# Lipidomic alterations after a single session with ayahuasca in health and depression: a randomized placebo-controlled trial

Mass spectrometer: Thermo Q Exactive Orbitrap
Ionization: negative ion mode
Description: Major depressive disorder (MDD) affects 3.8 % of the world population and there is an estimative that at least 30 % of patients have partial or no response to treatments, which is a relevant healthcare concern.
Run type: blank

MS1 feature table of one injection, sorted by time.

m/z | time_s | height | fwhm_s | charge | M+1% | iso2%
371.2438 | 714 | 2.1e5 | 16 | - | - | -
295.0952 | 714 | 2.0e5 | 13 | - | - | -
236.1055 | 714 | 2.0e5 | 6 | - | - | -
297.1703 | 714 | 1.9e5 | 11 | - | - | -
401.1814 | 715 | 3.3e5 | 81 | - | - | -
477.2703 | 715 | 3.0e5 | 25 | - | - | -
387.2388 | 715 | 2.8e5 | 48 | - | - | -
531.3169 | 715 | 2.7e5 | 30 | - | - | -
385.2596 | 715 | 2.4e5 | 78 | - | - | -
209.0671 | 715 | 2.3e5 | 19 | - | - | -
377.9666 | 715 | 2.0e5 | 9 | - | - | -
485.2752 | 715 | 2.0e5 | 6 | - | - | -
461.3122 | 715 | 1.9e5 | 5 | - | - | -
471.2960 | 715 | 1.8e5 | 4 | - | - | -
419.2650 | 716 | 4.0e5 | 50 | - | - | -
213.1133 | 716 | 3.8e5 | 79 | - | - | -
383.2803 | 716 | 3.6e5 | 53 | - | - | -
202.0294 | 716 | 3.6e5 | 10 | - | - | -
213.0154 | 716 | 3.2e5 | 100 | - | - | -
531.2823 | 716 | 3.1e5 | 74 | - | - | -
195.1026 | 716 | 2.8e5 | 9 | - | - | -
495.4418 | 716 | 2.6e5 | 64 | - | - | -
267.2331 | 716 | 2.3e5 | 15 | - | - | -
321.1111 | 716 | 2.1e5 | 4 | - | - | -
355.1528 | 716 | 1.9e5 | 6 | - | - | -
183.1026 | 716 | 3.2e5 | 130 | - | - | -
517.3014 | 716 | 3.0e5 | 60 | - | - | -
283.1182 | 716 | 2.8e5 | 14 | - | - | -
549.5247 | 716 | 2.7e5 | 56 | - | - | -
213.0769 | 716 | 2.6e5 | 5 | - | - | -
165.0668 | 716 | 2.6e5 | 65 | - | - | -
261.1707 | 716 | 2.2e5 | 9 | - | - | -
247.1185 | 716 | 2.0e5 | 11 | - | - | -
392.1562 | 716 | 1.8e5 | 5 | - | - | -
151.0400 | 717 | 3.2e5 | 102 | - | - | -
234.9755 | 717 | 1.6e5 | 5 | - | - | -
405.2130 | 718 | 3.7e5 | 56 | - | - | -
229.1807 | 718 | 3.6e5 | 87 | - | - | -
199.1339 | 718 | 3.3e5 | 100 | - | - | -
494.2244 | 718 | 2.0e5 | 9 | - | - | -
311.1857 | 718 | 1.9e5 | 5 | - | - | -
403.2699 | 719 | 3.1e5 | 86 | - | - | -
243.0873 | 719 | 2.6e5 | 22 | - | - | -
467.3738 | 719 | 2.5e5 | 45 | - | - | -
421.2442 | 719 | 2.1e5 | 7 | - | - | -
591.5720 | 719 | 1.8e5 | 7 | - | - | -
399.2748 | 719 | 1.8e5 | 9 | - | - | -
301.2021 | 719 | 3.6e5 | 74 | - | - | -
618.2982 | 719 | 2.2e5 | 8 | - | - | -
315.2539 | 720 | 2.4e5 | 20 | - | - | -
365.2360 | 720 | 2.3e5 | 7 | - | - | -
383.2439 | 720 | 2.1e5 | 6 | - | - | -
509.4206 | 720 | 2.0e5 | 4 | - | - | -
313.2020 | 720 | 1.7e5 | 5 | - | - | -
178.1237 | 721 | 4.0e5 | 79 | - | - | -
357.1557 | 721 | 3.0e5 | 55 | - | - | -
383.3165 | 721 | 2.6e5 | 60 | - | - | -
291.1449 | 721 | 2.2e5 | 15 | - | - | -
297.2070 | 721 | 2.2e5 | 20 | - | - | -
129.0305 | 721 | 2.0e5 | 10 | - | - | -
313.2384 | 721 | 3.8e5 | 73 | - | - | -
457.2448 | 721 | 3.6e5 | 81 | - | - | -
397.3320 | 721 | 3.5e5 | 34 | - | - | -
233.1030 | 721 | 3.2e5 | 5 | - | - | -
338.2395 | 721 | 3.2e5 | 97 | - | - | -
515.3221 | 721 | 2.9e5 | 23 | - | - | -
353.0135 | 721 | 2.9e5 | 7 | - | - | -
357.2282 | 721 | 2.8e5 | 82 | - | - | -
141.0532 | 721 | 2.8e5 | 12 | - | - | -
491.2487 | 721 | 2.7e5 | 35 | - | - | -
287.2225 | 721 | 2.5e5 | 7 | - | - | -
450.1983 | 721 | 2.3e5 | 9 | - | - | -
151.0763 | 721 | 1.8e5 | 7 | - | - | -
257.2123 | 722 | 4.1e5 | 66 | - | - | -
355.2852 | 722 | 3.4e5 | 76 | - | - | -
389.2903 | 722 | 3.2e5 | 11 | - | - | -
253.1434 | 722 | 2.8e5 | 89 | - | - | -
355.2124 | 722 | 2.1e5 | 18 | - | - | -
166.0872 | 722 | 2.0e5 | 7 | - | - | -
394.2704 | 722 | 2.0e5 | 6 | - | - | -
214.1893 | 722 | 2.0e5 | 9 | - | - | -
293.0799 | 722 | 1.8e5 | 5 | - | - | -
661.5480 | 723 | 4.0e5 | 35 | - | - | -
311.1268 | 723 | 3.1e5 | 93 | - | - | -
473.2389 | 723 | 3.1e5 | 109 | - | - | -
340.2937 | 723 | 2.7e5 | 46 | - | - | -
283.1186 | 723 | 2.5e5 | 9 | - | - | -
391.2337 | 723 | 2.3e5 | 9 | - | - | -
369.1683 | 723 | 2.1e5 | 8 | - | - | -
247.1912 | 723 | 2.0e5 | 5 | - | - | -
111.0451 | 723 | 1.9e5 | 27 | - | - | -
277.1292 | 723 | 1.8e5 | 5 | - | - | -
170.9111 | 723 | 1.8e5 | 11 | - | - | -
271.1916 | 724 | 3.7e5 | 97 | - | - | -
321.1554 | 724 | 3.0e5 | 87 | - | - | -
231.0872 | 724 | 2.9e5 | 27 | - | - | -
125.0431 | 724 | 2.6e5 | 16 | - | - | -
197.0818 | 724 | 2.4e5 | 19 | - | - | -
477.2332 | 724 | 2.0e5 | 9 | - | - | -
192.1393 | 724 | 4.0e5 | 115 | - | - | -
